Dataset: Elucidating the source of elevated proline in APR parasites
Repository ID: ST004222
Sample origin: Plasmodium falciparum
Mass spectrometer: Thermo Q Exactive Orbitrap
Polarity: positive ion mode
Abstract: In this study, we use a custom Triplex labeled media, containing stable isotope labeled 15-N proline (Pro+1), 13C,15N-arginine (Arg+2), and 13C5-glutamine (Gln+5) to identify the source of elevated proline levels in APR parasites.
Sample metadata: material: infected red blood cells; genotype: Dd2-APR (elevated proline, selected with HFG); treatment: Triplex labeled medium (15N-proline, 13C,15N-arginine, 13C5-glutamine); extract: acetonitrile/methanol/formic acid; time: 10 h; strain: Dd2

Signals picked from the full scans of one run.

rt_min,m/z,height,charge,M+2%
9.67,144.048,3.0e6,1,5
9.68,239.106,2.2e6,1,4
9.68,104.107,2.1e6,-,-
9.70,100.076,1.2e7,-,-
9.71,234.182,8.9e6,1,-
9.79,174.160,1.9e6,1,-
9.80,203.151,5.8e6,1,2
9.81,188.176,1.4e7,1,-
9.89,100.076,1.2e7,-,-
9.92,241.155,3.6e6,-,-
9.95,100.076,1.2e7,-,-
9.96,324.213,1.8e6,1,-
9.98,100.076,1.2e7,-,-
10.11,320.219,2.2e6,1,2
10.12,100.076,1.2e7,-,-
10.15,100.076,1.2e7,-,-
10.18,162.113,5.4e6,-,-
10.20,100.076,1.2e7,-,-
10.20,399.145,3.2e6,1,4
10.27,100.076,1.2e7,-,-
10.28,229.155,3.1e6,1,1
10.28,188.116,1.5e6,2,-
10.32,175.145,6.0e6,-,-
10.35,100.076,1.2e7,-,-
10.37,198.124,6.5e6,1,-
10.37,154.134,1.5e6,1,-
10.45,100.076,1.2e7,-,-
10.48,280.093,2.4e6,1,1
10.52,258.111,1.3e7,1,1
10.53,72.081,2.5e6,-,-
10.53,146.118,1.6e6,-,-
10.54,100.076,1.3e7,-,-
10.56,168.147,3.3e6,-,-
10.57,129.139,7.5e7,1,-
10.57,112.112,2.3e7,1,-
10.57,130.142,5.6e6,1,-
10.58,146.165,3.9e8,1,-
10.58,72.081,6.0e6,-,-
10.58,147.163,4.7e6,-,-
10.58,113.116,1.7e6,-,-
